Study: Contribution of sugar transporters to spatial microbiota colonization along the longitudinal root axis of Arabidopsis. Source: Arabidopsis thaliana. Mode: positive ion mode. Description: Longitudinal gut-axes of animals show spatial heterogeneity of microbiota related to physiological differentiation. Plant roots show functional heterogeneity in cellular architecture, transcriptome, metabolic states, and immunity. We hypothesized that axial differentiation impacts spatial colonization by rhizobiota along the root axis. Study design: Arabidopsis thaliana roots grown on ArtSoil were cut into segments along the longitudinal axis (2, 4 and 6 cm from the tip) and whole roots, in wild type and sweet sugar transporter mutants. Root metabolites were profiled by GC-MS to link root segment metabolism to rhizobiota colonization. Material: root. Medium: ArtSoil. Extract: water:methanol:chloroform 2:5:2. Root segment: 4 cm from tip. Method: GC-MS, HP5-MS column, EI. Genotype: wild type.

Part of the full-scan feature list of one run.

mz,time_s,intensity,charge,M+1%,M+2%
160.120,1390,1.2e4,-,-,-
213.158,1390,1.1e4,-,-,-
149.128,1390,1.1e4,1,14,-
69.068,1390,1.0e4,-,-,-
173.128,1390,1.0e4,-,-,-
117.066,1390,8.8e3,-,-,-
217.188,1390,8.7e3,1,19,-
203.174,1390,8.4e3,1,23,-
71.084,1390,7.8e3,1,8,-
123.113,1390,7.3e3,1,15,-
83.084,1390,7.0e3,-,-,-
146.103,1390,6.5e3,-,-,-
148.118,1390,6.5e3,-,-,-
175.143,1390,6.1e3,-,-,-
177.159,1390,6.0e3,1,19,-
259.234,1390,5.6e3,-,-,-
215.173,1390,5.4e3,-,-,-
199.143,1390,5.3e3,-,-,-
341.311,1390,5.3e3,-,-,-
85.099,1390,5.1e3,-,-,-
171.112,1390,4.9e3,-,-,-
185.128,1390,4.8e3,-,-,-
134.104,1390,4.7e3,-,-,-
106.073,1390,4.6e3,-,-,-
247.235,1390,4.5e3,1,24,-
132.088,1390,4.5e3,-,-,-
108.089,1390,4.2e3,-,-,-
340.303,1390,4.2e3,-,-,-
273.250,1390,4.1e3,-,-,-
315.297,1390,4.0e3,1,32,-
137.129,1390,3.9e3,1,18,-
229.188,1390,3.6e3,-,-,-
260.240,1390,3.6e3,-,-,-
191.174,1390,3.5e3,-,-,-
227.174,1390,3.5e3,-,-,-
289.281,1390,3.4e3,-,-,-
214.163,1390,3.4e3,-,-,-
245.219,1390,3.1e3,-,-,-
67.053,1390,1.2e4,1,10,-
327.018,1390,1.2e4,-,-,-
157.096,1390,6.9e3,-,-,-
315.293,1390,4.4e3,-,-,-
106.074,1390,4.1e3,-,-,-
162.134,1390,4.0e3,-,-,-
158.103,1390,3.3e3,-,-,-
207.204,1390,3.3e3,-,-,-
197.123,1390,3.0e3,-,-,-
118.073,1390,3.0e3,-,-,-
115.052,1390,3.3e3,-,-,-
354.319,1390,3.1e3,1,37,-
343.024,1391,4.9e3,-,-,-
232.108,1391,1.3e4,1,23,8
159.064,1391,1.1e4,1,19,-
169.065,1391,4.3e3,-,-,-
271.109,1391,3.6e3,1,30,-
217.092,1392,2.1e4,1,27,12
257.103,1392,1.8e4,-,-,-
361.158,1392,1.1e4,1,40,24
243.096,1392,9.3e3,1,25,18
191.085,1392,5.9e3,-,-,-
192.993,1392,4.6e3,-,-,-
117.034,1392,4.2e3,-,-,-
225.037,1392,3.8e3,1,22,-
227.058,1392,3.3e3,-,-,-
103.053,1392,3.3e3,-,-,-
189.070,1392,3.2e3,-,-,-
329.024,1392,3.8e3,-,-,-
118.996,1393,3.8e3,-,-,-
269.035,1393,3.0e3,-,-,-
192.990,1394,5.2e3,-,-,-
299.063,1394,3.2e3,-,-,-
207.154,1394,3.5e3,-,-,-
207.154,1395,3.5e3,-,-,-
343.021,1395,4.8e3,-,-,-
218.105,1400,4.7e3,-,-,-
343.020,1400,4.7e3,-,-,-
101.039,1401,3.6e3,-,-,-
354.318,1401,2.8e4,-,-,-
135.112,1401,2.3e4,1,14,-
372.274,1401,2.2e4,1,33,10
171.112,1401,1.8e4,-,-,-
149.128,1401,1.5e4,1,15,-
240.179,1401,1.0e4,-,-,-
94.074,1401,8.9e3,-,-,-
225.157,1401,8.8e3,-,-,-
108.089,1401,8.0e3,-,-,-
183.112,1401,7.9e3,-,-,-
92.057,1401,7.8e3,-,-,-
118.073,1401,6.0e3,-,-,-
386.289,1401,6.0e3,1,31,-
365.309,1401,5.5e3,-,-,-
111.113,1401,4.6e3,-,-,-
188.148,1401,4.5e3,-,-,-
85.099,1401,4.3e3,-,-,-
141.067,1401,3.9e3,-,-,-
285.249,1401,3.9e3,-,-,-
403.031,1401,3.9e3,-,-,-
482.381,1401,3.3e3,-,-,-
116.058,1401,3.1e3,-,-,-
173.128,1401,3.0e4,1,22,-
97.098,1401,3.0e4,1,10,-
109.098,1401,3.0e4,-,-,-
215.173,1401,2.9e4,1,21,-
157.097,1401,2.8e4,-,-,-
282.226,1401,2.8e4,-,-,-
199.142,1401,2.5e4,-,-,-
117.067,1401,2.4e4,-,-,-
343.235,1401,2.3e4,-,-,-
469.373,1401,2.3e4,1,36,11
77.035,1401,2.2e4,-,-,-
254.194,1401,2.2e4,-,-,-
257.218,1401,1.9e4,1,20,-
271.234,1401,1.9e4,1,28,-
120.089,1401,1.8e4,-,-,-
211.142,1401,1.8e4,-,-,-
185.127,1401,1.8e4,-,-,-
155.083,1401,1.7e4,-,-,-
123.114,1401,1.7e4,1,16,-
352.300,1401,1.7e4,-,-,-
158.104,1401,1.7e4,-,-,-
281.217,1401,1.6e4,-,-,-
227.173,1401,1.6e4,-,-,-
160.118,1401,1.6e4,-,-,-
283.231,1401,1.5e4,1,21,-
146.103,1401,1.5e4,-,-,-
187.143,1401,1.5e4,-,-,-
228.180,1401,1.4e4,-,-,-
201.158,1401,1.4e4,-,-,-
267.203,1401,1.4e4,1,30,-
344.241,1401,1.4e4,-,-,-
239.173,1401,1.4e4,-,-,-
71.084,1401,1.4e4,1,7,-
241.188,1401,1.3e4,-,-,-
132.088,1401,1.3e4,-,-,-
197.126,1401,1.2e4,-,-,-
189.158,1401,1.2e4,1,17,-
169.098,1401,1.2e4,-,-,-
214.163,1401,1.1e4,-,-,-
175.143,1401,1.1e4,1,18,-
243.204,1401,1.1e4,1,20,-
295.234,1401,1.1e4,-,-,-
229.187,1401,1.1e4,1,25,-
353.308,1401,9.8e3,-,-,-
137.129,1401,9.6e3,-,-,-
212.149,1401,9.3e3,-,-,-
296.240,1401,9.1e3,1,33,-
345.247,1401,8.9e3,1,30,-
163.144,1401,8.7e3,-,-,-
217.187,1401,8.7e3,1,23,-
96.089,1401,8.2e3,-,-,-
309.249,1401,8.2e3,-,-,-
115.052,1401,8.0e3,-,-,-
342.228,1401,7.7e3,-,-,-
172.118,1401,7.3e3,-,-,-
200.148,1401,7.3e3,-,-,-
139.144,1401,7.3e3,1,15,-
226.164,1401,6.5e3,-,-,-
186.133,1401,6.4e3,-,-,-
122.104,1401,6.2e3,-,-,-
273.249,1401,6.2e3,1,23,-
61.010,1401,6.0e3,-,-,-
128.058,1401,6.0e3,-,-,-
203.173,1401,5.9e3,1,19,-
366.318,1401,5.9e3,1,29,-
80.056,1401,5.5e3,-,-,-
330.226,1401,5.5e3,-,-,-
156.088,1401,5.4e3,-,-,-
110.104,1401,5.4e3,-,-,-
192.989,1401,5.3e3,-,-,-
196.121,1401,5.1e3,-,-,-
371.267,1401,5.1e3,-,-,-
177.158,1401,5.0e3,-,-,-
142.073,1401,4.9e3,-,-,-
198.132,1401,4.8e3,-,-,-
182.106,1401,4.8e3,-,-,-
242.193,1401,4.6e3,-,-,-
103.053,1401,4.6e3,-,-,-
331.232,1401,4.4e3,1,30,-
291.207,1401,4.4e3,-,-,-
65.037,1401,4.3e3,-,-,-
181.098,1401,4.2e3,-,-,-
346.077,1401,4.2e3,1,38,19
310.253,1401,4.2e3,-,-,-
327.295,1401,4.2e3,-,-,-
195.112,1401,3.8e3,-,-,-
231.202,1401,3.8e3,1,28,-
151.143,1401,3.7e3,-,-,-
329.220,1401,3.6e3,-,-,-
202.162,1401,3.6e3,-,-,-
168.091,1401,3.5e3,-,-,-
170.103,1401,3.5e3,-,-,-
357.249,1401,3.5e3,-,-,-
191.173,1401,3.4e3,-,-,-
318.227,1401,3.4e3,1,33,-
483.387,1401,3.2e3,-,-,-
89.039,1401,3.0e3,-,-,-
144.088,1402,1.1e4,-,-,-
343.025,1402,4.8e3,-,-,-
197.073,1402,4.5e3,-,-,-
291.204,1402,3.6e3,-,-,-
231.204,1402,3.3e3,-,-,-
269.217,1402,3.2e3,-,-,-
269.033,1402,3.1e3,-,-,-
488.356,1403,3.2e3,1,44,-
179.082,1403,3.3e3,-,-,-
236.081,1403,3.1e3,-,-,-
328.020,1403,4.0e3,-,-,-
118.995,1404,3.0e3,-,-,-
195.049,1406,3.1e3,-,-,-
328.021,1406,3.8e3,-,-,-
207.155,1406,3.4e3,-,-,-
329.024,1408,3.7e3,-,-,-
269.033,1409,3.2e3,-,-,-
328.022,1409,3.5e3,-,-,-
207.154,1410,3.3e3,-,-,-
393.148,1411,5.4e3,1,36,22
217.083,1411,8.9e3,1,23,-
450.197,1412,4.0e3,1,43,22
225.036,1412,4.0e3,-,-,-
415.026,1413,5.2e3,-,-,-
295.095,1413,3.6e3,-,-,-
355.061,1413,2.0e4,1,36,24
343.021,1413,5.3e3,-,-,-
255.013,1413,3.7e3,-,-,-
221.079,1413,1.3e4,-,-,-
503.095,1413,6.6e3,1,50,42
222.079,1413,3.1e3,-,-,-
328.018,1414,3.5e3,-,-,-
329.022,1416,3.8e3,-,-,-
328.017,1416,3.2e3,-,-,-
255.010,1417,4.2e3,-,-,-
328.019,1418,3.7e3,-,-,-
192.987,1419,4.7e3,-,-,-
329.019,1420,3.1e3,-,-,-
192.991,1423,4.7e3,-,-,-
482.379,1424,8.8e3,1,46,-
197.072,1424,3.8e3,-,-,-
329.023,1424,3.5e3,-,-,-
253.187,1424,6.5e3,-,-,-
207.204,1424,5.1e3,-,-,-
211.141,1424,4.4e3,-,-,-
242.193,1424,3.8e3,-,-,-
354.317,1424,1.9e4,-,-,-
229.187,1424,1.5e4,1,22,-
368.332,1424,1.5e4,1,31,-
303.294,1424,1.4e4,1,26,-
287.264,1424,1.2e4,-,-,-
136.119,1424,1.1e4,-,-,-
288.272,1424,1.1e4,-,-,-
172.118,1424,8.4e3,-,-,-
181.098,1424,7.4e3,-,-,-
233.218,1424,7.2e3,-,-,-
216.178,1424,6.7e3,-,-,-
353.309,1424,6.2e3,-,-,-
101.039,1424,6.2e3,-,-,-
484.394,1424,5.9e3,-,-,-
485.401,1424,5.0e3,-,-,-
193.188,1424,4.8e3,1,23,-
343.021,1424,4.7e3,-,-,-
65.037,1424,4.6e3,-,-,-
243.201,1424,4.0e3,-,-,-
284.239,1424,4.0e3,-,-,-
209.125,1424,3.6e3,-,-,-
170.102,1424,3.5e3,-,-,-
444.365,1424,3.4e3,1,41,-
458.379,1424,3.4e3,-,-,-
138.133,1424,3.3e3,-,-,-
113.038,1424,3.1e3,-,-,-
315.293,1424,3.0e3,-,-,-
146.103,1425,2.8e4,-,-,-
83.083,1425,2.8e4,1,10,-
157.097,1425,2.8e4,-,-,-
85.099,1425,2.7e4,1,8,-
155.084,1425,2.7e4,-,-,-
175.143,1425,2.6e4,1,19,-
97.098,1425,2.6e4,1,9,-
215.173,1425,2.5e4,-,-,-
177.159,1425,2.4e4,1,15,-
148.119,1425,2.4e4,-,-,-
77.035,1425,2.3e4,-,-,-
111.114,1425,2.3e4,1,9,-
355.324,1425,2.3e4,-,-,-
199.142,1425,2.3e4,-,-,-
189.158,1425,2.2e4,1,24,-
185.127,1425,2.0e4,-,-,-
329.310,1425,2.0e4,1,27,4
132.088,1425,1.9e4,-,-,-
106.073,1425,1.9e4,-,-,-
134.103,1425,1.9e4,-,-,-
259.234,1425,1.8e4,1,23,-
247.234,1425,1.7e4,1,29,-
261.250,1425,1.7e4,1,23,-
137.128,1425,1.7e4,-,-,-
144.088,1425,1.6e4,-,-,-
108.088,1425,1.6e4,-,-,-
245.219,1425,1.6e4,1,22,-
158.103,1425,1.6e4,-,-,-
162.133,1425,1.5e4,-,-,-
214.163,1425,1.5e4,-,-,-
187.142,1425,1.5e4,-,-,-
227.172,1425,1.3e4,-,-,-
115.052,1425,1.3e4,-,-,-
118.073,1425,1.2e4,-,-,-
191.173,1425,1.2e4,1,23,-
228.180,1425,1.2e4,-,-,-
273.249,1425,1.2e4,-,-,-
94.073,1425,1.2e4,-,-,-
367.325,1425,1.2e4,-,-,-
274.256,1425,1.1e4,-,-,-
395.355,1425,1.1e4,-,-,-
200.149,1425,1.1e4,-,-,-
241.188,1425,1.1e4,-,-,-
283.233,1425,1.1e4,-,-,-
125.129,1425,1.0e4,1,13,-
231.203,1425,1.0e4,1,20,-
151.143,1425,9.8e3,1,16,-
302.287,1425,8.8e3,-,-,-
234.226,1425,8.6e3,-,-,-
345.250,1425,8.5e3,1,35,-
205.188,1425,8.1e3,1,17,-
61.009,1425,7.9e3,-,-,-
128.058,1425,7.6e3,-,-,-
142.074,1425,7.5e3,-,-,-
165.158,1425,7.4e3,1,17,-
235.234,1425,7.2e3,1,24,-
183.112,1425,7.0e3,-,-,-
221.219,1425,6.9e3,-,-,-
219.203,1425,6.8e3,1,25,-
301.280,1425,6.5e3,-,-,-
196.121,1425,6.4e3,-,-,-
291.205,1425,6.4e3,1,26,-
186.132,1425,6.3e3,-,-,-
370.348,1425,6.0e3,1,33,-
99.113,1425,6.0e3,-,-,-
341.309,1425,5.9e3,-,-,-
195.112,1425,5.7e3,-,-,-
139.144,1425,5.4e3,-,-,-
188.148,1425,5.4e3,-,-,-
116.059,1425,5.4e3,-,-,-
339.294,1425,5.3e3,-,-,-
257.215,1425,5.2e3,-,-,-
179.173,1425,5.1e3,1,23,-
254.194,1425,4.8e3,-,-,-
342.315,1425,4.8e3,1,38,-
328.301,1425,4.7e3,-,-,-
269.217,1425,4.5e3,1,29,-
327.294,1425,4.2e3,-,-,-
127.048,1425,4.0e3,-,-,-
239.172,1425,3.9e3,-,-,-
290.196,1425,3.5e3,-,-,-
89.039,1425,3.4e3,-,-,-
304.297,1425,3.3e3,-,-,-
281.211,1425,3.3e3,-,-,-
297.248,1425,3.3e3,-,-,-
250.167,1425,3.1e3,-,-,-
201.157,1425,2.1e4,1,22,-
171.112,1425,2.0e4,-,-,-
174.134,1425,1.6e4,-,-,-
92.058,1425,1.2e4,-,-,-
169.098,1425,1.1e4,-,-,-
197.126,1425,9.6e3,-,-,-
156.088,1425,7.6e3,-,-,-
182.105,1425,5.7e3,-,-,-
103.052,1425,5.6e3,-,-,-
141.066,1425,5.3e3,-,-,-
342.318,1425,4.9e3,-,-,-
104.058,1425,4.6e3,-,-,-
289.276,1425,4.4e3,-,-,-
168.091,1425,4.1e3,-,-,-
154.074,1425,3.7e3,-,-,-
406.072,1425,3.7e3,-,-,-
327.017,1425,1.1e4,-,-,-
269.033,1426,3.2e3,-,-,-
343.025,1427,4.4e3,-,-,-
195.047,1428,3.0e3,-,-,-
328.023,1428,3.5e3,-,-,-
328.019,1429,4.1e3,-,-,-
488.424,1430,4.1e3,1,38,14
217.083,1430,6.1e3,-,-,-
215.172,1430,6.0e3,-,-,-
473.403,1430,4.0e3,1,46,-
216.179,1430,3.4e3,-,-,-
383.356,1430,3.4e3,-,-,-
207.153,1431,3.4e3,-,-,-
176.981,1433,3.7e3,-,-,-
343.024,1434,4.1e3,-,-,-
328.018,1436,3.3e3,-,-,-
203.173,1436,3.7e3,1,23,-
218.195,1436,6.4e3,1,19,-
192.989,1437,5.3e3,-,-,-
217.082,1438,5.4e3,-,-,-
269.033,1438,3.2e3,-,-,-
329.022,1439,3.3e3,-,-,-
207.153,1440,3.4e3,-,-,-
328.020,1441,3.8e3,-,-,-
403.030,1441,3.3e3,-,-,-
403.026,1442,3.1e3,-,-,-
269.032,1442,3.0e3,-,-,-
207.154,1444,3.4e3,-,-,-
329.019,1444,3.2e3,-,-,-
